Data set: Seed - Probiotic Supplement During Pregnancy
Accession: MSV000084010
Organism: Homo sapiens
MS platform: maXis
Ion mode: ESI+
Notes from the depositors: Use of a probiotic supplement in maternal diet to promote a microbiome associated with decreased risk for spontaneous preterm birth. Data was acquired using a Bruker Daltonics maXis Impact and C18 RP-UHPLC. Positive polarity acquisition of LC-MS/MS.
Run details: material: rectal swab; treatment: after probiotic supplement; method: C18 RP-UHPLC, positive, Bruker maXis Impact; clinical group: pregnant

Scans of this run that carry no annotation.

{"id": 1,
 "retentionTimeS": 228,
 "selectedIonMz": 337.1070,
 "ions": [[133.1015,5],[160.9889,8],[179.0023,10],[217.0995,7],[221.0769,9],[249.0466,7],[251.1269,26],[335.1452,13],[335.1855,100],[337.1089,25]]}

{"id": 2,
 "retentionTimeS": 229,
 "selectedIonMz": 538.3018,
 "ions": [[89.0580,1],[105.0323,1],[133.0876,1],[177.1103,1],[233.0795,1],[239.0555,1],[257.0683,1],[277.1042,1],[319.1128,1],[325.1628,1],[325.1947,1],[331.1554,1],[333.1722,1],[337.1034,1],[347.0987,1],[475.2341,2],[535.2998,3],[535.7932,1],[536.2922,1],[538.3011,100]]}

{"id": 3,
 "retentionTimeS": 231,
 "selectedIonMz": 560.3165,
 "ions": [[133.0852,1],[144.0758,1],[233.0784,1],[277.1066,1],[293.1442,1],[305.1369,1],[337.1089,1],[347.1516,1],[349.1643,1],[349.2009,1],[351.1792,2],[351.2157,1],[557.3075,1],[557.8106,1],[558.3138,1],[560.3158,100]]}

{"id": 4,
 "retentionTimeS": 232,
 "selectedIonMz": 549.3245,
 "ions": [[89.0588,23],[133.0850,23],[134.0924,4],[144.0777,16],[166.0890,9],[177.1128,10],[221.1408,5],[233.0798,12],[233.1104,4],[235.0938,4],[265.1400,5],[287.1460,4],[309.1649,4],[323.1855,3],[337.1074,100],[337.1654,3],[338.1120,17],[339.1097,5],[546.2980,7],[547.2957,5]]}

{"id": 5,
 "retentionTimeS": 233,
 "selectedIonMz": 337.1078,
 "ions": [[160.9917,3],[181.0560,3],[317.1767,3],[335.1471,10],[335.1856,100],[337.1087,8]]}

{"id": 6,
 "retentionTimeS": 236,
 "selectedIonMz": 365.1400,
 "ions": [[105.0324,15],[133.0624,12],[145.0992,16],[149.0579,18],[160.9891,30],[179.0087,13],[247.0929,20],[249.1072,17],[263.0574,12],[265.1451,15],[267.0544,13],[281.0752,18],[299.0808,18],[347.1870,28],[349.1994,17],[363.1403,26],[363.1816,89],[363.2197,100],[365.1410,76]]}

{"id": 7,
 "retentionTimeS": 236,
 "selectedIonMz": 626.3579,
 "ions": [[394.9756,2],[415.9774,2],[456.9957,3],[477.9956,3],[478.9985,4],[540.0154,3],[541.0146,10],[542.0160,2],[559.0262,3],[622.0358,4],[623.0406,100],[624.0424,25],[626.3582,97]]}

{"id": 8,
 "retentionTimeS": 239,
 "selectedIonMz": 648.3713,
 "ions": [[89.0590,4],[133.0874,7],[146.0929,1],[177.1114,2],[305.1368,4],[321.1696,2],[333.1711,2],[335.1817,2],[337.1062,7],[365.1387,2],[365.1877,2],[367.2203,2],[648.3721,100]]}

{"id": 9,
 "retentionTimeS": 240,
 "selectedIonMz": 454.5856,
 "ions": [[149.0550,3],[187.0766,3],[217.0870,4],[233.0723,6],[237.1115,100],[238.1150,63],[239.1186,5],[243.0916,4],[451.2521,3],[452.2343,4],[452.2820,12],[452.9135,9]]}

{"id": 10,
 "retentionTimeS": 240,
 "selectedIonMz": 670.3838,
 "ions": [[89.0583,3],[177.1125,4],[237.1108,2],[347.1491,2],[455.1222,2],[667.3939,2],[670.3852,100]]}

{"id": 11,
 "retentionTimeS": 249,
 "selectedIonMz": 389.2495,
 "ions": [[109.0613,3],[235.0906,5],[333.1673,5],[373.1929,2],[387.1865,3],[387.2357,5],[387.2693,4],[389.2497,100]]}

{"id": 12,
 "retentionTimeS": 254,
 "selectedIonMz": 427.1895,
 "ions": [[125.0954,9],[149.0570,5],[209.0760,18],[213.0400,9],[215.0787,4],[227.0594,5],[231.0490,7],[235.0811,4],[273.0323,5],[407.2423,6],[424.2328,4],[425.2150,28],[427.1885,100]]}

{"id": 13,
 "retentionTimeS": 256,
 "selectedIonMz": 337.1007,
 "ions": [[109.0606,2],[255.0863,5],[273.0946,4],[277.1759,3],[335.1792,100],[337.1007,13]]}

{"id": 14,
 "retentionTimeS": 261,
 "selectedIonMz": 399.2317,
 "ions": [[89.0558,3],[99.0405,8],[105.0316,18],[115.9570,3],[125.0930,3],[149.0565,100],[150.0604,18],[163.0726,2],[178.9986,3],[193.0809,7],[233.0993,4],[261.1145,2],[397.2137,3]]}

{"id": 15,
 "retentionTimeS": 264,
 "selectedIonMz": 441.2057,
 "ions": [[111.0751,3],[125.0954,4],[163.0724,4],[171.0997,4],[197.0762,8],[211.0904,11],[233.0749,17],[245.1375,8],[253.1001,9],[267.1144,12],[438.2908,4],[439.2036,3],[441.2044,100]]}

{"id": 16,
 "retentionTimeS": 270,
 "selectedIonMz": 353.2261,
 "ions": [[81.0681,3],[97.0634,3],[105.0310,5],[107.0850,3],[121.0961,3],[127.0726,3],[137.0933,3],[160.9881,12],[178.9976,5],[197.0100,5],[209.1137,4],[235.1302,3],[351.1740,10],[351.2088,19],[353.2238,100]]}

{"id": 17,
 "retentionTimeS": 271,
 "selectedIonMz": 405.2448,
 "ions": [[79.0520,9],[81.0659,9],[83.0824,21],[97.0984,65],[105.0291,9],[107.0840,29],[125.0933,95],[135.0801,8],[143.1040,8],[153.0888,22],[160.9889,11],[171.0992,100],[172.1038,8],[178.9997,7],[189.1091,32],[190.1133,6],[197.0090,7],[217.1399,49],[218.1429,6],[227.1247,58],[228.1298,10],[245.1349,53],[246.1379,11],[277.1740,9],[369.2204,8],[387.2333,53],[388.2344,6],[403.2001,7]]}

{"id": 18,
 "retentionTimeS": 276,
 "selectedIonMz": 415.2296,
 "ions": [[81.0686,4],[83.0836,10],[89.0586,3],[97.0980,25],[98.1019,4],[105.0306,21],[106.0362,2],[107.0805,4],[108.0865,3],[113.0582,4],[115.0377,2],[121.1001,2],[125.0931,35],[126.0979,4],[135.0775,7],[149.0566,100],[150.0596,6],[151.1138,2],[153.0860,4],[159.0643,5],[171.0975,20],[172.1011,5],[189.1072,4],[193.0831,4],[227.1235,10],[413.2129,2],[415.2259,10]]}

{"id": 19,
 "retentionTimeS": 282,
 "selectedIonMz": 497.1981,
 "ions": [[133.1006,2],[175.1097,7],[235.1339,7],[259.0909,100],[260.0948,12],[261.1061,29],[262.1086,2],[317.1349,8],[377.1553,15],[378.1604,3],[437.1768,13],[438.1813,5],[495.2463,2],[497.1956,14]]}

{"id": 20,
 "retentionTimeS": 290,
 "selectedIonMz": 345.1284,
 "ions": [[105.0304,15],[135.0412,14],[149.0576,16],[163.0737,11],[179.0680,12],[263.1913,5],[345.1266,100]]}

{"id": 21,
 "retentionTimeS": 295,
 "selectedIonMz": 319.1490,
 "ions": [[197.1111,22],[319.1477,100]]}

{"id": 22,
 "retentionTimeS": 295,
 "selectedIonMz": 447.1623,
 "ions": [[89.0567,2],[105.0304,13],[106.0344,3],[149.0209,24],[149.0567,100],[150.0608,12],[193.0453,5],[193.0807,3],[229.0637,4],[327.1395,10],[445.2419,3]]}

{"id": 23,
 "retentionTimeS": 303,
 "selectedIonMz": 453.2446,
 "ions": [[233.0755,36],[263.0823,8],[450.2466,8],[451.2635,35],[453.2460,100]]}

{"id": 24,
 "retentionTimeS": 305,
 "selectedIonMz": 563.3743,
 "ions": [[125.0924,1],[261.1095,1],[265.1140,1],[293.1729,1],[323.1809,1],[337.1012,1],[503.2909,1],[561.2645,2],[561.3430,7],[563.3744,100]]}

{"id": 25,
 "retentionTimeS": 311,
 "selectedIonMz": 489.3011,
 "ions": [[105.0337,5],[163.1082,4],[233.0757,3],[235.1315,5],[269.1358,10],[279.1518,3],[317.1717,5],[333.1694,4],[487.2628,10],[487.3169,8],[489.3023,100]]}

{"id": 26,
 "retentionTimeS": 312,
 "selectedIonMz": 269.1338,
 "ions": [[93.0679,7],[97.0619,7],[105.0285,9],[108.9582,11],[110.9730,34],[113.0265,12],[126.9710,13],[128.9816,5],[129.0215,7],[131.0361,9],[144.9807,8],[172.9746,8],[183.0281,19],[186.2211,7],[187.0258,11],[201.0402,20],[219.0511,15],[220.0572,6],[237.0639,10],[269.1331,100]]}

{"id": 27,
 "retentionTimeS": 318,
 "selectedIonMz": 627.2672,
 "ions": [[149.0965,5],[213.0397,10],[213.1101,12],[227.1252,14],[245.0627,8],[301.0930,5],[337.0989,5],[365.1429,5],[383.1310,5],[439.1642,27],[439.2366,6],[440.1675,8],[453.1776,15],[454.1842,6],[457.1774,15],[505.2170,5],[524.2149,5],[542.0070,10],[565.2295,7],[567.2396,9],[568.2368,5],[624.0320,100],[624.2948,6],[624.4244,9],[625.0325,17],[625.2541,11],[625.3389,11],[627.2704,45]]}

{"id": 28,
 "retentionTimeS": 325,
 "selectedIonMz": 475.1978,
 "ions": [[105.0314,69],[106.0340,9],[149.0203,44],[149.0572,82],[150.0200,9],[150.0597,10],[161.0334,89],[162.0387,10],[163.0731,79],[164.0739,18],[177.0270,20],[179.0421,9],[193.0859,9],[223.0948,19],[243.0365,11],[257.0975,39],[295.1407,18],[299.0966,22],[303.0561,10],[355.1663,73],[359.1157,14],[361.1240,23],[415.1847,100],[416.1958,13],[419.1463,18],[473.2536,11],[473.3094,11],[473.3434,10]]}

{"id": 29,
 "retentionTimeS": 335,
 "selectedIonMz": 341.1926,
 "ions": [[105.0307,16],[105.0688,6],[145.1014,5],[163.0733,16],[269.1313,10],[285.1394,9],[341.1909,100]]}

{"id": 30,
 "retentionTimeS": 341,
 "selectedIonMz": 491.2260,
 "ions": [[105.0316,36],[106.0355,3],[149.0580,59],[150.0614,8],[160.9894,9],[179.0000,7],[197.0103,4],[249.0423,7],[267.0528,7],[273.0765,3],[285.0645,3],[327.0528,3],[334.0954,100],[335.0985,12],[336.0934,3],[345.0639,3],[371.0808,17],[372.0838,4],[389.0902,6],[475.1072,44],[476.1101,12],[477.1118,3],[491.2264,2]]}

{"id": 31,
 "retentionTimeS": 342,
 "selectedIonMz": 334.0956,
 "ions": [[77.0375,4],[105.0318,78],[106.0352,7],[149.0579,100],[150.0615,10],[160.9893,40],[161.9927,3],[178.9998,30],[180.0044,2],[197.0106,20],[215.0218,11],[249.0419,6],[267.0524,4]]}

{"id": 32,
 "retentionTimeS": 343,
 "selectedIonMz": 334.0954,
 "ions": [[77.0370,4],[105.0318,81],[106.0350,6],[149.0579,100],[150.0616,11],[160.9895,43],[161.9928,3],[179.0002,36],[180.0044,2],[197.0110,22],[215.0215,11],[249.0428,6],[267.0533,5],[285.0642,2]]}

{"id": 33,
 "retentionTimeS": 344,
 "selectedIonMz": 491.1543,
 "ions": [[105.0318,52],[106.0349,4],[149.0580,80],[150.0615,8],[160.9894,14],[179.0004,11],[197.0109,7],[215.0215,4],[249.0423,9],[267.0529,9],[273.0772,3],[285.0644,4],[327.0541,3],[334.0957,100],[335.0977,11],[336.0922,2],[345.0640,4],[353.0700,3],[371.0803,22],[372.0836,4],[389.0901,7],[475.1073,50],[476.1105,14],[477.1123,3]]}

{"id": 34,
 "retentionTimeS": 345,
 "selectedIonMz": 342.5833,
 "ions": [[105.0316,100],[106.0354,13],[110.9556,3],[129.0663,3],[149.0582,84],[150.0627,10],[150.9834,3],[160.9904,5],[163.0736,7],[166.9772,3],[176.9961,3],[182.9717,5],[183.9714,4],[194.9709,12],[196.9525,5],[197.0126,4],[200.9825,3],[204.9658,9],[212.9830,8],[220.9887,12],[221.9892,3],[238.9972,6],[265.0139,11],[283.0240,11],[340.1136,3]]}

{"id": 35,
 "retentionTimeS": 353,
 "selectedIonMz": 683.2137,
 "ions": [[133.0829,2],[178.9946,2],[233.0785,100],[234.0793,14],[337.1071,15],[338.1057,6],[353.0997,63],[354.1024,9],[357.2039,2],[365.1404,12],[366.1417,11],[367.1183,11],[368.1198,2],[369.0655,5],[369.1696,3],[369.1946,4],[371.1800,6],[372.1891,2],[387.0761,10],[679.4501,2],[680.4678,3],[681.4282,2]]}

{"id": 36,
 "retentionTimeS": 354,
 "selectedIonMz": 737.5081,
 "ions": [[253.1385,1],[337.1056,2],[337.2364,1],[338.1090,1],[393.1357,1],[421.1909,1],[674.3040,1],[734.3319,2],[734.4836,1],[735.3370,2],[735.4297,1],[735.4883,3],[737.5071,100]]}

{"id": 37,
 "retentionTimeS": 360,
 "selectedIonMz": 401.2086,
 "ions": [[91.0514,3],[105.0287,4],[115.9580,5],[145.1031,3],[149.0585,6],[271.0729,4],[289.0787,8],[296.2943,100],[297.2971,21],[298.3003,4],[329.2006,4],[345.1463,39],[346.1477,7],[401.2071,81]]}

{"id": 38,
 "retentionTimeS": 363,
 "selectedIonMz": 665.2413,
 "ions": [[335.2174,2],[337.1056,26],[338.1108,8],[349.2382,2],[351.1202,31],[352.1220,6],[357.1490,7],[539.2000,3],[662.4009,3],[663.4352,100]]}

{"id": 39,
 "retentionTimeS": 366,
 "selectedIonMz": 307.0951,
 "ions": [[105.0324,100],[106.0373,10],[163.0740,46],[193.1220,5],[305.2976,7]]}

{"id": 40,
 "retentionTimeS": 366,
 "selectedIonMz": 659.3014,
 "ions": [[163.0753,2],[289.1159,8],[307.1013,3],[319.2200,3],[337.1051,19],[338.1128,4],[345.1814,100],[346.1830,16],[347.1854,2],[357.1518,3],[373.1967,2],[379.1203,2]]}

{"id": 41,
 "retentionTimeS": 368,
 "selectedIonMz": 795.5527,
 "ions": [[792.9722,1],[793.4253,1],[793.4891,1],[795.5526,100]]}

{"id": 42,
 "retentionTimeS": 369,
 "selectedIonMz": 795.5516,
 "ions": [[227.1323,1],[337.1035,1],[407.1866,3],[408.1830,2],[792.4838,1],[793.3964,1],[793.4675,2],[795.5529,100]]}

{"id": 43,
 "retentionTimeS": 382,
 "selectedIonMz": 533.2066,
 "ions": [[105.0324,86],[106.0357,7],[149.0590,6],[160.9909,13],[163.0751,100],[164.0786,12],[179.0018,10],[197.0127,7],[215.0230,3],[240.0914,4],[277.0765,3],[295.0871,3],[301.1102,23],[323.0614,3],[341.0728,4],[359.0843,2],[362.1295,47],[363.1327,5],[381.1048,36],[382.1085,7],[399.1154,37],[400.1191,8],[503.1430,79],[504.1467,23],[505.1494,5],[507.1378,2],[521.1538,14],[522.1582,4]]}

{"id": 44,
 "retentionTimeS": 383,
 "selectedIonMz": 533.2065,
 "ions": [[105.0326,85],[106.0360,8],[160.9904,12],[163.0750,99],[164.0784,13],[179.0018,9],[197.0125,6],[209.0654,4],[240.0914,5],[249.0967,3],[261.0796,3],[277.0772,4],[283.0288,4],[295.0888,3],[301.0409,4],[301.1104,29],[319.0506,5],[362.1300,59],[363.1325,8],[381.1043,38],[382.1069,8],[399.1155,38],[400.1193,8],[503.1434,100],[504.1458,32],[505.1486,7],[521.1535,15],[522.1568,4]]}

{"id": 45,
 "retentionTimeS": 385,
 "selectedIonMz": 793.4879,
 "ions": [[89.0588,1],[102.0668,1],[121.0641,1],[124.0802,1],[133.0855,4],[146.0931,1],[155.0984,1],[165.0914,1],[177.1118,2],[221.1393,1],[247.2068,2],[291.2335,1],[365.1379,2],[455.2295,3],[790.4753,4],[790.9774,4],[791.4769,2],[791.9792,1],[793.4843,100]]}

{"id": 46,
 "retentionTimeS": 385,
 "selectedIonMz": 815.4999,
 "ions": [[89.0588,1],[121.0648,1],[124.0799,1],[133.0853,3],[163.0745,1],[165.0905,1],[177.1110,2],[247.2068,1],[291.2343,1],[365.1367,1],[812.4918,4],[812.9906,4],[813.4925,2],[813.9887,1],[815.4977,100]]}

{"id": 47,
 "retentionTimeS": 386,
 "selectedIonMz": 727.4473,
 "ions": [[89.0587,2],[102.0667,1],[121.0645,1],[124.0801,1],[133.0853,3],[165.0904,1],[177.1119,1],[247.2068,1],[291.2334,1],[684.3921,1],[724.4343,2],[724.9398,1],[725.4419,1],[727.4434,100]]}

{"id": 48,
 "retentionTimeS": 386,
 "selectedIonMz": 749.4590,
 "ions": [[89.0583,1],[121.0641,1],[124.0803,1],[133.0850,2],[177.1120,1],[247.2067,1],[291.2333,1],[746.4489,1],[746.9509,1],[747.4514,1],[749.4573,100]]}

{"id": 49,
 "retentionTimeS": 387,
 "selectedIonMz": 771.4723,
 "ions": [[89.0579,1],[124.0809,1],[133.0856,2],[177.1115,1],[247.2052,1],[291.2321,1],[365.1364,2],[705.4307,1],[705.9302,1],[727.4418,1],[727.9406,1],[768.4625,1],[768.9640,1],[769.4689,1],[771.4706,100]]}

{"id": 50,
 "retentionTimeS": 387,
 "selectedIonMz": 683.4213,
 "ions": [[89.0586,1],[102.0664,1],[121.0640,1],[124.0804,1],[133.0853,3],[165.0899,1],[177.1122,1],[247.2068,1],[291.2328,1],[365.1383,1],[366.1419,1],[640.3652,1],[680.4081,1],[680.9100,1],[681.4148,1],[683.4164,100]]}

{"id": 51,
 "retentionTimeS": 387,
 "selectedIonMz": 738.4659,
 "ions": [[89.0587,8],[133.0853,20],[144.0768,11],[166.0896,7],[177.1114,11],[188.1032,5],[221.1391,5],[247.2068,10],[291.2328,11],[363.1816,5],[365.1415,5],[407.2074,10],[451.2335,14],[483.3744,4],[495.2625,8],[539.2863,4],[705.4283,100],[705.9319,76],[706.4344,33],[706.9319,15],[713.4120,18],[713.9160,18],[714.4155,8],[734.9321,8],[735.4330,29],[735.9317,18],[736.4319,13],[736.9340,6]]}
